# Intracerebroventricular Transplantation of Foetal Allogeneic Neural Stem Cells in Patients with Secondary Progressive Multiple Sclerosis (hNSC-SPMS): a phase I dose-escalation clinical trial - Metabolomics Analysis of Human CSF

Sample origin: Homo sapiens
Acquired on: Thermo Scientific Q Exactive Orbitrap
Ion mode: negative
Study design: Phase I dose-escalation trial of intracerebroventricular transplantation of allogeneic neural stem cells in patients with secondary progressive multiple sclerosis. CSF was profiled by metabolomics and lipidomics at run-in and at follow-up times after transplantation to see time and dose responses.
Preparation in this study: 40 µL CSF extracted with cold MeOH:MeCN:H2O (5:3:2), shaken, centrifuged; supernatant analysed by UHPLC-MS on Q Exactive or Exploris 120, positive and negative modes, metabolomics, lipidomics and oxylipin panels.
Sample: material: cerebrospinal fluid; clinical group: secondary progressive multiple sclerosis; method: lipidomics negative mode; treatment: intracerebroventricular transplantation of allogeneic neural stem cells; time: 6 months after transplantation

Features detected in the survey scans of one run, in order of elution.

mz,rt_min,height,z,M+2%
189.007,2.09,1.2e4,-,-
387.061,2.09,1.0e4,-,-
188.129,2.10,3.0e4,-,-
301.167,2.10,2.0e4,-,-
151.060,2.10,1.7e4,-,-
247.170,2.10,1.7e4,-,-
269.013,2.10,1.6e4,-,-
261.136,2.10,1.4e4,-,-
284.974,2.10,1.3e4,-,-
554.347,2.10,6.8e4,1,-
154.050,2.10,2.0e4,-,-
473.109,2.10,1.7e4,-,-
302.023,2.10,1.7e4,-,-
192.102,2.10,1.5e4,-,-
144.102,2.10,1.4e4,-,-
288.182,2.11,1.9e4,-,-
198.124,2.11,1.8e4,-,-
185.092,2.11,1.7e4,-,-
287.045,2.11,1.7e4,-,-
281.151,2.11,1.7e4,-,-
165.066,2.11,3.0e4,-,-
177.967,2.11,1.5e4,-,-
163.060,2.11,1.3e4,-,-
236.104,2.11,9.9e3,-,-
473.283,2.12,6.0e4,1,-
259.119,2.12,4.2e4,-,-
171.102,2.12,4.0e4,-,-
200.129,2.12,1.6e4,-,-
524.135,2.12,1.3e4,-,-
281.980,2.12,1.3e4,-,-
203.093,2.12,1.2e4,-,-
134.060,2.12,1.2e4,-,-
526.091,2.12,1.2e4,-,-
195.077,2.12,1.2e4,-,-
251.140,2.13,1.8e4,-,-
272.151,2.13,1.5e4,-,-
526.253,2.13,1.4e4,-,-
280.167,2.13,1.3e4,-,-
327.094,2.14,2.6e4,-,-
187.087,2.14,1.4e4,-,-
192.077,2.14,1.3e4,-,-
365.164,2.14,1.1e4,-,-
293.180,2.14,6.4e4,-,-
189.103,2.14,1.6e4,-,-
179.056,2.14,1.3e4,-,-
264.172,2.14,1.3e4,-,-
575.089,2.15,1.9e4,-,-
573.090,2.15,1.8e4,-,-
580.362,2.16,5.8e4,-,-
267.135,2.16,2.0e4,-,-
600.110,2.16,2.0e4,-,-
146.071,2.16,1.9e4,-,-
761.392,2.16,1.7e4,-,-
478.253,2.16,1.6e4,-,-
365.032,2.17,2.3e4,-,-
525.041,2.17,2.0e4,-,-
298.247,2.17,1.4e4,-,-
255.171,2.17,1.7e4,-,-
190.985,2.17,1.4e4,-,-
157.061,2.17,1.4e4,-,-
331.053,2.18,9.2e4,-,-
439.069,2.18,6.7e4,1,67
407.086,2.18,4.0e4,-,-
327.233,2.18,3.2e4,-,-
333.138,2.18,3.1e4,-,-
305.216,2.18,2.6e4,-,-
519.104,2.18,1.9e4,-,-
225.186,2.18,1.7e4,-,-
485.095,2.18,1.6e4,-,-
208.097,2.18,1.3e4,-,-
253.217,2.19,8.8e4,1,-
202.029,2.19,6.2e4,-,-
473.109,2.19,2.2e4,-,-
317.977,2.19,1.7e4,-,-
148.820,2.19,6.9e4,-,-
168.019,2.19,1.9e4,-,-
148.818,2.20,1.0e5,-,-
389.270,2.20,3.1e4,-,-
335.569,2.22,7.7e4,-,-
221.049,2.22,7.6e4,-,-
261.042,2.22,6.2e4,-,-
355.999,2.22,6.1e4,-,-
355.001,2.22,4.7e4,-,-
156.102,2.22,1.5e4,-,-
223.123,2.23,9.6e4,-,-
499.072,2.23,8.7e4,1,-
150.066,2.23,8.7e4,-,-
222.935,2.23,7.6e4,-,-
164.082,2.23,7.1e4,-,-
242.038,2.23,6.9e4,-,-
157.097,2.23,6.7e4,-,-
299.259,2.23,5.8e4,-,-
302.006,2.23,5.8e4,-,-
501.088,2.23,5.7e4,-,-
358.994,2.23,4.4e4,-,-
210.124,2.23,3.8e4,-,-
210.113,2.23,2.9e4,-,-
152.082,2.23,2.6e4,-,-
507.121,2.24,9.7e4,1,27
595.101,2.24,8.3e4,1,-
223.119,2.24,7.5e4,-,-
525.059,2.24,5.1e4,-,-
580.070,2.24,3.4e4,-,-
238.956,2.24,3.0e4,-,-
655.068,2.24,2.6e4,-,-
333.228,2.24,2.2e4,-,-
148.051,2.24,1.7e4,-,-
206.996,2.25,7.5e4,-,-
479.108,2.25,4.3e4,-,-
242.221,2.25,3.7e4,-,-
216.124,2.25,3.0e4,-,-
213.185,2.25,9.3e4,-,-
202.029,2.25,5.8e4,-,-
203.029,2.25,4.4e4,-,-
506.052,2.25,4.2e4,-,-
238.969,2.25,3.1e4,-,-
142.019,2.25,1.8e4,-,-
299.051,2.26,3.7e4,-,-
214.144,2.26,3.5e4,-,-
344.039,2.26,2.5e4,-,-
432.305,2.27,5.9e4,-,-
159.975,2.27,4.4e4,-,-
267.171,2.27,3.1e4,-,-
376.024,2.27,3.0e4,-,-
214.189,2.27,2.8e4,-,-
201.061,2.27,2.3e4,-,-
174.113,2.27,2.1e4,-,-
297.244,2.28,7.2e4,-,-
227.165,2.28,2.9e4,-,-
223.108,2.28,1.6e4,-,-
199.133,2.29,3.6e4,-,-
144.065,2.29,1.3e4,-,-
450.062,2.30,6.9e4,-,-
165.263,2.30,5.2e4,-,-
493.069,2.30,4.9e4,-,-
226.012,2.30,2.7e4,-,-
136.972,2.30,2.5e4,-,-
223.677,2.30,2.2e4,-,-
524.112,2.30,1.8e4,-,-
137.026,2.30,1.6e4,-,-
195.014,2.31,5.5e4,-,-
433.030,2.31,4.7e4,-,-
551.091,2.31,4.3e4,-,-
453.091,2.31,3.9e4,-,-
151.987,2.31,3.9e4,-,-
213.025,2.31,3.6e4,-,-
303.003,2.31,3.2e4,-,-
519.103,2.31,3.1e4,-,-
186.113,2.31,2.7e4,-,-
235.145,2.31,2.0e4,-,-
169.034,2.31,9.4e4,-,-
147.029,2.31,8.6e4,-,-
509.082,2.31,8.4e4,-,-
133.985,2.31,8.0e4,-,-
179.019,2.31,7.7e4,-,-
424.074,2.31,7.2e4,-,-
211.046,2.31,5.3e4,-,-
153.002,2.31,5.3e4,-,-
281.980,2.31,4.5e4,-,-
263.009,2.31,4.1e4,-,-
236.977,2.31,4.0e4,-,-
602.346,2.31,3.8e4,-,-
282.978,2.31,3.8e4,-,-
464.096,2.31,3.7e4,-,-
188.082,2.31,3.4e4,-,-
233.129,2.31,2.7e4,-,-
192.980,2.31,2.4e4,-,-
193.035,2.32,1.0e5,-,-
280.982,2.32,7.4e4,-,-
207.087,2.32,6.6e4,-,-
504.035,2.32,4.3e4,-,-
152.985,2.32,3.4e4,-,-
215.009,2.32,3.1e4,-,-
181.097,2.33,8.8e4,-,-
565.018,2.33,6.9e4,-,-
463.096,2.33,6.7e4,-,-
1357.250,2.33,3.8e4,-,-
187.022,2.33,3.5e4,-,-
267.135,2.33,2.2e4,-,-
189.102,2.33,2.0e4,-,-
244.997,2.34,9.4e4,-,-
137.071,2.34,9.2e4,-,-
359.048,2.34,8.6e4,-,-
505.052,2.34,8.5e4,-,-
507.139,2.34,7.8e4,-,-
418.959,2.34,6.8e4,-,-
493.124,2.34,6.5e4,-,-
505.018,2.34,6.2e4,-,-
490.998,2.34,6.2e4,-,-
287.045,2.34,6.1e4,-,-
488.108,2.34,6.0e4,-,-
197.129,2.34,5.8e4,-,-
506.016,2.34,5.8e4,-,-
154.946,2.34,5.7e4,-,-
284.992,2.34,5.4e4,-,-
388.865,2.34,5.2e4,-,-
226.144,2.34,4.8e4,-,-
180.102,2.34,4.5e4,-,-
473.109,2.34,4.5e4,-,-
341.208,2.34,4.4e4,-,-
376.024,2.34,4.1e4,-,-
277.184,2.34,3.8e4,-,-
185.118,2.34,3.5e4,-,-
166.098,2.34,3.5e4,-,-
164.982,2.34,3.5e4,-,-
188.129,2.34,3.3e4,-,-
154.097,2.34,2.6e4,-,-
182.093,2.34,2.3e4,-,-
135.055,2.34,2.3e4,-,-
132.044,2.34,1.9e4,-,-
232.924,2.35,1.0e5,-,-
437.025,2.35,9.9e4,-,-
457.064,2.35,9.3e4,-,-
274.972,2.35,7.4e4,-,-
479.109,2.35,6.3e4,-,-
655.068,2.35,6.1e4,-,-
517.030,2.35,5.7e4,-,-
302.023,2.35,3.4e4,-,-
168.066,2.35,3.2e4,-,-
465.093,2.35,3.2e4,-,-
287.994,2.35,2.2e4,-,-
251.140,2.35,2.1e4,-,-
580.070,2.36,5.5e4,-,-
203.029,2.36,5.1e4,-,-
648.317,2.36,4.0e4,-,-
215.004,2.36,2.0e4,-,-
266.151,2.36,1.9e4,-,-
345.033,2.37,4.8e4,-,-
323.220,2.37,3.5e4,-,-
266.962,2.37,3.3e4,-,-
312.099,2.37,3.1e4,-,-
265.148,2.37,2.9e4,-,-
224.129,2.37,2.6e4,-,-
165.102,2.39,2.6e4,-,-
655.421,2.40,5.0e4,-,-
125.071,2.40,2.1e4,-,-
171.019,2.41,1.8e4,-,-
473.282,2.42,9.9e4,-,-
575.107,2.42,8.5e4,-,-
135.047,2.42,6.3e4,-,-
316.058,2.42,3.7e4,-,-
208.108,2.42,3.7e4,-,-
159.945,2.43,3.6e4,-,-
149.199,2.43,3.0e4,-,-
152.071,2.43,2.9e4,-,-
141.066,2.43,2.7e4,-,-
148.051,2.43,1.7e4,-,-
222.935,2.44,9.1e4,-,-
598.130,2.44,6.1e4,-,-
198.113,2.44,4.2e4,-,-
210.124,2.44,3.2e4,-,-
214.144,2.44,3.0e4,-,-
156.102,2.44,2.3e4,-,-
222.318,2.45,3.7e4,-,-
573.090,2.45,3.7e4,-,-
199.108,2.45,2.3e4,-,-
133.040,2.45,1.5e4,-,-
554.346,2.46,8.0e4,-,-
637.034,2.46,6.2e4,-,-
179.904,2.46,2.5e4,-,-
132.055,2.46,1.5e4,-,-
259.119,2.47,5.9e4,-,-
418.959,2.47,2.7e4,-,-
203.029,2.48,4.6e4,-,-
333.138,2.48,4.6e4,-,-
241.181,2.48,3.5e4,-,-
467.286,2.48,3.4e4,-,-
171.113,2.48,3.3e4,-,-
154.097,2.48,2.5e4,-,-
143.070,2.48,2.4e4,-,-
174.991,2.48,1.9e4,-,-
261.042,2.48,9.1e4,-,-
284.162,2.48,3.7e4,-,-
225.757,2.48,3.2e4,-,-
455.048,2.48,2.8e4,-,-
347.012,2.48,2.4e4,-,-
131.060,2.48,1.1e4,-,-
327.094,2.49,4.6e4,-,-
224.140,2.49,4.1e4,-,-
255.135,2.49,4.0e4,-,-
500.073,2.49,3.8e4,-,-
157.061,2.49,3.0e4,-,-
600.109,2.49,3.0e4,-,-
525.060,2.50,5.8e4,-,-
127.086,2.50,2.1e4,-,-
164.071,2.50,1.9e4,-,-
635.036,2.51,6.8e4,-,-
156.980,2.51,2.5e4,-,-
194.117,2.51,2.4e4,-,-
135.055,2.51,1.7e4,-,-
583.101,2.51,8.6e4,-,-
493.069,2.51,7.0e4,-,-
301.041,2.51,4.2e4,-,-
313.042,2.52,7.8e4,-,-
407.086,2.52,6.7e4,-,-
203.029,2.52,4.1e4,-,-
223.119,2.53,9.7e4,-,-
223.145,2.53,8.1e4,-,-
299.051,2.53,7.1e4,-,-
269.151,2.53,7.0e4,-,-
242.038,2.54,7.6e4,-,-
377.039,2.54,4.3e4,-,-
504.122,2.56,9.3e4,-,-
850.222,2.56,8.8e4,-,-
151.012,2.56,8.0e4,-,-
344.052,2.56,7.3e4,-,-
149.198,2.56,7.2e4,-,-
243.036,2.56,6.8e4,-,-
242.176,2.56,6.6e4,-,-
213.149,2.56,6.1e4,-,-
192.980,2.56,4.5e4,-,-
147.029,2.56,4.3e4,-,-
507.031,2.57,9.8e4,-,-
358.014,2.57,9.6e4,-,-
359.084,2.57,9.1e4,-,-
511.118,2.57,9.0e4,-,-
597.080,2.57,8.7e4,-,-
579.179,2.57,8.3e4,-,-
305.198,2.57,6.9e4,-,-
138.055,2.57,5.4e4,-,-
355.001,2.57,4.9e4,-,-
319.034,2.57,4.7e4,-,-
210.113,2.57,4.4e4,-,-
184.097,2.57,3.9e4,-,-
165.262,2.57,3.9e4,-,-
140.070,2.58,1.0e5,-,-
596.101,2.58,6.0e4,-,-
625.109,2.58,5.5e4,-,-
420.052,2.58,4.0e4,-,-
223.122,2.59,7.9e4,-,-
143.045,2.59,7.9e4,-,-
178.098,2.59,7.5e4,-,-
152.005,2.59,5.9e4,-,-
153.066,2.59,5.0e4,-,-
271.013,2.60,8.3e4,-,-
303.003,2.61,3.9e4,-,-
655.159,2.61,5.8e4,-,-
448.119,2.61,4.6e4,-,-
169.097,2.61,4.4e4,-,-
325.184,2.61,4.0e4,-,-
198.113,2.61,3.8e4,-,-
235.979,2.61,2.8e4,-,-
911.186,2.62,5.8e4,-,-
910.190,2.62,5.7e4,-,-
204.114,2.62,3.5e4,-,-
297.153,2.62,3.5e4,-,-
165.066,2.62,3.3e4,-,-
475.131,2.63,6.3e4,-,-
262.156,2.63,3.7e4,-,-
508.031,2.63,3.2e4,-,-
417.323,2.63,6.3e4,-,-
179.056,2.63,6.2e4,-,-
579.070,2.63,4.8e4,-,-
225.124,2.64,3.5e4,-,-
669.120,2.64,2.9e4,-,-
284.162,2.64,2.8e4,-,-
135.055,2.64,2.6e4,-,-
126.904,2.64,2.4e4,-,-
145.076,2.64,1.9e4,-,-
197.129,2.65,4.8e4,-,-
184.097,2.65,3.6e4,-,-
208.108,2.65,2.9e4,-,-
365.032,2.65,2.5e4,-,-
147.055,2.65,2.0e4,-,-
493.069,2.66,7.4e4,-,-
135.047,2.66,4.8e4,-,-
236.140,2.66,4.2e4,-,-
171.113,2.66,3.8e4,-,-
172.097,2.66,3.7e4,-,-
747.137,2.66,3.7e4,-,-
159.975,2.66,3.6e4,-,-
339.200,2.66,3.4e4,-,-
236.977,2.66,3.3e4,-,-
203.029,2.66,3.1e4,-,-
164.071,2.66,2.5e4,-,-
166.098,2.66,2.4e4,-,-
176.980,2.66,2.3e4,-,-
228.160,2.67,8.4e4,-,-
226.144,2.67,4.2e4,-,-
132.044,2.67,1.9e4,-,-
407.265,2.67,9.1e4,-,-
148.076,2.67,6.7e4,-,-
211.145,2.67,3.1e4,-,-
369.142,2.68,3.9e4,-,-
467.286,2.68,3.9e4,-,-
141.066,2.68,3.4e4,-,-
284.170,2.68,2.8e4,-,-
893.157,2.68,2.7e4,-,-
199.108,2.68,1.9e4,-,-
623.126,2.69,5.8e4,1,-
655.123,2.69,2.7e4,-,-
191.983,2.69,2.7e4,-,-
137.026,2.69,1.7e4,-,-
524.062,2.70,8.6e4,-,-
525.060,2.70,7.0e4,-,-
531.047,2.70,5.6e4,-,-
595.156,2.70,3.0e4,-,-
201.061,2.70,3.0e4,-,-
159.978,2.70,2.7e4,-,-
894.158,2.70,2.7e4,-,-
